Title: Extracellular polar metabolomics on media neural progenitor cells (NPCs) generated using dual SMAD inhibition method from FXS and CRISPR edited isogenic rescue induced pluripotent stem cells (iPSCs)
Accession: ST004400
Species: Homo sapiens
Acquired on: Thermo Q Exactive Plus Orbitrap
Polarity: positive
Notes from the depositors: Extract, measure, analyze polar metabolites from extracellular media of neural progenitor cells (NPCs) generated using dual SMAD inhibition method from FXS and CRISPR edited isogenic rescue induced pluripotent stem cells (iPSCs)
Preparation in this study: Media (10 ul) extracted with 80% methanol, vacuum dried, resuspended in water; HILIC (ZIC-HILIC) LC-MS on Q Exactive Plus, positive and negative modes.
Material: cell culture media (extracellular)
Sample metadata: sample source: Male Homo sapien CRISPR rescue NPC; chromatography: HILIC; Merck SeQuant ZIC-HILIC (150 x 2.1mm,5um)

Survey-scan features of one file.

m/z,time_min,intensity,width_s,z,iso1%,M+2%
114.103,6.91,4.8e5,83,-,-,-
110.060,6.91,2.9e5,111,-,-,-
118.123,6.91,1.9e5,26,-,-,-
118.082,6.91,1.8e5,11,-,-,-
111.044,6.91,1.7e5,31,-,-,-
129.139,6.91,1.7e5,87,-,-,-
277.082,6.91,1.7e5,11,-,-,-
297.159,6.91,1.1e5,21,-,-,-
365.105,6.91,1.0e5,47,-,-,-
142.050,6.91,9.7e4,53,-,-,-
333.168,6.91,9.5e4,16,-,-,-
116.143,6.91,8.8e4,19,-,-,-
257.258,6.91,7.8e4,20,-,-,-
192.101,6.91,6.0e4,11,-,-,-
229.165,6.91,5.6e4,17,-,-,-
360.179,6.94,2.1e5,14,-,-,-
125.107,6.94,1.7e5,63,-,-,-
228.232,6.94,1.3e5,131,-,-,-
192.138,6.94,1.2e5,41,-,-,-
239.160,6.94,1.1e5,66,-,-,-
147.149,6.94,9.7e4,43,-,-,-
158.117,6.94,9.3e4,41,-,-,-
205.097,6.94,8.9e4,17,-,-,-
202.155,6.94,7.8e4,14,-,-,-
248.170,6.94,6.8e4,20,-,-,-
273.121,6.94,6.6e4,10,-,-,-
162.102,6.98,3.4e5,19,-,-,-
131.081,6.98,8.9e4,53,-,-,-
171.076,6.98,8.8e4,21,-,-,-
71.061,6.98,8.7e4,74,-,-,-
186.160,6.98,8.0e4,13,-,-,-
118.134,7.01,1.1e5,59,-,-,-
282.202,7.01,7.2e4,16,-,-,-
108.045,7.01,5.7e4,9,-,-,-
146.165,7.03,4.3e5,87,-,-,-
145.097,7.03,2.7e5,121,-,-,-
366.115,7.03,2.3e5,11,-,-,-
220.133,7.03,8.0e4,10,-,-,-
220.040,7.03,7.7e4,30,-,-,-
195.122,7.05,2.4e5,117,-,-,-
128.953,7.05,2.3e5,16,-,-,-
162.045,7.05,2.3e5,14,-,-,-
119.118,7.05,1.9e5,31,-,-,-
162.134,7.05,1.7e5,17,-,-,-
124.040,7.05,1.2e5,37,-,-,-
147.092,7.05,9.0e4,40,-,-,-
112.039,7.05,6.6e4,43,-,-,-
236.139,7.05,5.9e4,10,-,-,-
344.133,7.08,4.6e5,11,-,-,-
112.095,7.08,1.2e5,64,-,-,-
122.096,7.08,9.0e4,20,-,-,-
300.201,7.08,7.9e4,41,-,-,-
89.079,7.10,4.6e5,89,-,-,-
103.039,7.10,3.5e5,13,-,-,-
225.131,7.10,3.0e5,111,-,-,-
148.042,7.10,1.3e5,13,-,-,-
128.143,7.10,1.1e5,20,-,-,-
248.233,7.10,9.9e4,79,-,-,-
213.159,7.10,9.0e4,39,-,-,-
170.064,7.10,7.7e4,34,-,-,-
158.165,7.10,7.4e4,27,-,-,-
150.055,7.10,7.1e4,11,-,-,-
140.107,7.10,7.0e4,20,-,-,-
128.107,7.10,6.9e4,13,-,-,-
203.223,7.10,5.8e4,19,-,-,-
179.129,7.10,5.1e4,17,-,-,-
200.068,7.13,4.7e5,14,-,-,-
97.992,7.13,3.6e5,80,-,-,-
151.097,7.13,1.4e5,30,-,-,-
85.029,7.13,1.3e5,14,-,-,-
144.138,7.13,1.3e5,93,-,-,-
249.108,7.13,1.2e5,11,-,-,-
141.051,7.13,1.1e5,30,-,-,-
153.122,7.13,7.6e4,17,-,-,-
178.098,7.13,7.5e4,9,-,-,-
214.126,7.13,7.1e4,19,-,-,-
188.139,7.13,6.7e4,16,-,-,-
189.113,7.13,6.7e4,34,-,-,-
143.039,7.13,5.8e4,17,-,-,-
102.128,7.15,4.7e5,103,-,-,-
162.097,7.15,3.2e5,14,-,-,-
88.112,7.15,3.2e5,123,-,-,-
164.067,7.15,3.2e5,31,-,-,-
314.084,7.15,1.1e5,9,-,-,-
452.880,7.15,1.1e5,23,-,-,-
167.093,7.15,1.1e5,90,-,-,-
183.080,7.15,1.0e5,10,-,-,-
234.133,7.15,9.9e4,54,-,-,-
119.086,7.15,9.0e4,46,-,-,-
83.061,7.17,4.7e5,98,-,-,-
85.076,7.17,3.9e5,128,-,-,-
130.123,7.17,3.1e5,104,-,-,-
210.196,7.17,2.4e5,99,-,-,-
87.044,7.17,2.1e5,23,-,-,-
160.133,7.17,1.3e5,13,-,-,-
114.128,7.17,1.0e5,29,-,-,-
149.107,7.17,9.3e4,21,-,-,-
279.191,7.17,7.7e4,10,-,-,-
176.139,7.17,7.0e4,20,-,-,-
87.056,7.17,6.9e4,29,-,-,-
